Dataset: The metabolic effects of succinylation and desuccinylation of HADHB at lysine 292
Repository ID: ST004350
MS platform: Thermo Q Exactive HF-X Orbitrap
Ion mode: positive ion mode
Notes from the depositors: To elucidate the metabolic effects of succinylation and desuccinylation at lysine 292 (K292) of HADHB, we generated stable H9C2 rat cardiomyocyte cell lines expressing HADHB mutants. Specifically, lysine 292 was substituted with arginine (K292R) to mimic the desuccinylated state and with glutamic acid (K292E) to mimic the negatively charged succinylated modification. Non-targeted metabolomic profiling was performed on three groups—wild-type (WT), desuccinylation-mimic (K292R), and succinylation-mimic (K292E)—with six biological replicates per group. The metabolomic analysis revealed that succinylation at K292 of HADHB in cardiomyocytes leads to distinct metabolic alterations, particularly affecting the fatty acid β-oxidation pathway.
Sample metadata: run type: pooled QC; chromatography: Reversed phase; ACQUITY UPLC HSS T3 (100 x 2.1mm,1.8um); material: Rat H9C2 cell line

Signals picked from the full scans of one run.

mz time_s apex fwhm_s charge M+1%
201.1644 413 1.9e6 3 - -
818.5983 413 1.4e6 4 - -
274.2746 413 1.3e6 5 - -
393.2858 414 3.3e6 5 - -
462.2980 414 1.8e6 4 - -
707.5962 414 1.7e6 8 - -
459.2916 414 1.7e6 4 - -
120.1021 414 1.4e6 7 - -
84.2864 414 1.2e6 7 - -
221.1169 414 4.6e6 3 - -
391.2854 414 3.8e6 31 - -
367.2894 414 2.8e6 5 - -
742.5759 414 1.8e6 7 - -
110.0204 414 1.3e6 4 - -
721.5599 415 4.2e6 16 - -
924.7130 415 4.1e6 3 - -
415.2672 415 2.9e6 5 - -
130.5853 415 2.6e6 4 - -
130.5914 415 1.6e6 4 - -
81.5074 415 9.6e5 7 - -
454.3388 416 8.4e6 5 1 30
792.5936 416 6.0e6 10 - -
312.3263 416 5.2e6 7 - -
482.3614 417 7.8e6 7 - -
748.5139 417 6.9e6 8 - -
749.5320 417 4.2e6 10 - -
83.8211 418 8.7e6 6 - -
130.0861 418 6.4e6 4 - -
121.0929 418 6.1e6 6 - -
229.2162 418 6.0e6 7 - -
94.8241 418 5.2e6 7 - -
816.5907 418 5.1e6 4 - -
121.0978 418 4.5e6 7 - -
83.8178 419 8.6e6 7 - -
283.1750 419 6.8e6 7 - -
88.0777 419 6.5e6 7 - -
512.4163 419 6.1e6 10 - -
110.3380 419 4.2e6 6 - -
110.0913 420 9.7e6 7 - -
94.8276 420 5.1e6 4 - -
99.3318 420 3.7e6 7 - -
110.3415 420 2.8e6 7 - -
89.0602 420 6.7e6 6 - -
425.3679 420 6.2e6 12 - -
440.4295 421 1.0e7 7 - -
576.5561 421 2.9e6 7 - -
464.3153 422 8.8e6 4 - -
88.0744 422 8.4e6 11 - -
242.2841 422 3.7e6 6 - -
184.0732 422 2.8e6 5 - -
718.5730 423 6.9e6 10 - -
510.3541 423 3.5e6 7 - -
720.5470 423 6.2e6 11 - -
731.5995 423 4.9e6 10 - -
756.5533 423 3.6e6 11 - -
792.5841 423 3.5e6 7 - -
149.0237 423 3.2e6 5 - -
716.5611 423 2.5e6 10 - -
270.3156 423 2.0e6 7 - -
105.0426 423 1.6e6 8 - -
785.5890 424 4.7e6 10 - -
102.0918 424 3.4e6 10 - -
550.3406 424 2.4e6 8 - -
491.3454 424 2.4e6 4 - -
444.3319 424 2.0e6 5 - -
280.2492 425 5.0e6 4 - -
730.5369 425 4.6e6 7 1 41
744.5894 425 3.7e6 10 - -
342.3369 425 3.1e6 32 - -
773.5899 425 3.1e6 5 - -
717.5814 425 1.8e6 8 - -
725.5295 425 1.8e6 4 - -
780.5544 426 2.8e6 10 1 65
748.5867 426 2.5e6 10 - -
122.0966 426 1.7e6 5 - -
526.5277 426 1.2e6 3 - -
813.6178 426 1.8e6 8 - -
832.5782 426 1.2e6 11 - -
745.5937 427 1.6e6 8 - -
146.1172 428 8.7e6 33 - -
806.5778 428 7.9e6 5 1 43
487.3931 428 1.5e6 4 - -
120.1020 428 1.4e6 6 - -
760.6467 428 1.3e6 5 - -
87.3984 428 9.4e5 7 - -
351.3221 429 6.0e6 7 - -
764.5576 429 2.9e6 5 - -
721.5495 429 2.0e6 5 - -
366.3198 429 9.7e6 7 1 15
86.0970 429 4.3e6 33 - -
854.5783 429 4.0e6 4 1 50
607.3815 430 7.4e6 4 1 23
651.4111 430 5.1e6 4 1 41
695.4295 430 2.9e6 5 - -
771.4809 430 2.8e6 5 - -
525.4012 430 1.5e6 3 - -
437.3456 431 8.7e6 4 1 26
519.3291 431 8.6e6 5 1 28
563.3531 431 7.7e6 4 1 38
743.4345 431 3.4e6 4 - -
482.4045 431 2.7e6 4 - -
322.2956 431 2.4e6 6 - -
768.5448 431 2.2e6 5 - -
124.5967 431 1.6e6 3 - -
75.3850 431 1.6e6 3 - -
549.3856 431 1.1e6 7 - -
80.2769 431 8.2e5 4 - -
683.4312 432 9.5e6 5 1 36
393.3204 432 8.1e6 5 1 21
475.3049 432 7.0e6 5 1 32
655.3815 432 5.2e6 5 1 33
727.4636 432 5.1e6 5 1 25
699.4050 432 4.0e6 5 1 32
431.2772 432 3.4e6 4 - -
526.4309 432 2.1e6 4 - -
113.5907 432 1.6e6 3 - -
371.2774 432 1.6e6 6 - -
763.5946 432 1.4e6 11 - -
948.7155 432 1.4e6 8 1 71
305.2682 432 1.3e6 5 - -
417.3769 432 1.1e6 10 - -
772.4940 432 1.1e6 3 - -
611.3540 432 7.3e6 5 1 25
567.3275 432 6.2e6 5 1 34
485.3459 432 4.1e6 5 - -
529.3731 432 3.3e6 5 - -
419.2760 432 3.3e6 4 - -
349.2953 432 2.8e6 8 - -
397.2942 432 2.5e6 5 - -
370.2959 432 1.8e6 5 - -
438.3778 432 1.4e6 8 - -
136.5969 432 9.2e5 3 - -
291.2339 432 8.6e5 6 - -
441.3239 433 5.3e6 5 1 22
523.3010 433 4.8e6 6 1 38
479.2781 433 2.9e6 5 - -
574.4382 433 2.3e6 5 - -
573.3962 433 1.6e6 4 - -
315.1794 433 1.1e6 4 - -
271.1539 433 9.9e5 5 - -
706.5971 433 8.7e5 10 - -
485.2890 434 2.6e6 3 - -
718.5730 434 1.9e6 9 - -
118.0653 434 1.5e6 7 - -
336.3109 435 3.5e6 13 - -
127.1233 435 2.3e6 59 - -
487.3866 435 7.9e5 5 - -
124.0869 435 4.2e6 5 - -
719.5855 435 1.5e6 3 - -
440.4295 435 1.0e6 4 - -
375.2352 435 1.0e6 5 - -
419.2593 436 1.5e6 3 - -
794.6001 436 7.4e5 8 - -
368.3530 437 1.7e6 15 1 30
284.2943 437 8.6e5 4 - -
725.5401 437 8.0e5 8 - -
343.3396 437 7.6e5 21 - -
810.6054 438 3.2e6 11 - -
864.6274 438 2.2e6 4 1 50
358.3684 438 1.2e6 22 1 31
908.6549 438 9.8e5 5 - -
820.6014 439 5.5e6 5 1 45
604.4436 439 1.3e6 5 - -
825.5568 439 1.0e6 5 - -
394.3176 439 1.0e6 4 - -
648.4670 439 9.2e5 5 - -
836.6172 439 7.8e5 6 - -
792.5954 439 7.2e5 6 - -
124.0869 440 4.3e6 3 - -
560.4136 440 1.4e6 5 - -
516.3913 440 1.3e6 5 - -
797.5060 440 1.3e6 5 - -
472.3639 440 1.1e6 5 - -
709.4489 441 4.3e6 5 1 37
737.4976 441 3.7e6 4 1 34
753.4797 441 2.6e6 5 - -
482.3237 441 7.6e5 7 - -
693.4744 441 7.0e6 5 1 41
665.4203 441 6.0e6 5 1 34
76.5006 441 9.6e5 4 - -
628.5030 442 1.2e6 5 - -
672.5265 442 1.2e6 4 - -
428.3737 442 1.0e6 12 - -
621.3983 443 7.6e6 5 1 31
584.4776 443 2.1e6 5 1 48
128.1006 443 1.2e6 4 - -
139.1066 443 8.7e5 4 - -
128.1067 443 7.1e5 4 - -
577.3741 444 1.0e7 5 1 31
540.4503 444 4.0e6 5 1 34
539.4153 444 1.7e6 4 - -
526.4302 444 1.6e6 6 1 41
570.4596 444 9.2e5 5 - -
451.3635 444 8.4e6 5 1 23
336.3115 444 4.3e6 4 1 23
495.3873 444 3.6e6 4 - -
319.2839 444 3.3e6 4 1 24
341.2650 444 2.5e6 5 1 23
117.0942 444 9.0e5 5 - -
591.4243 444 8.2e5 6 - -
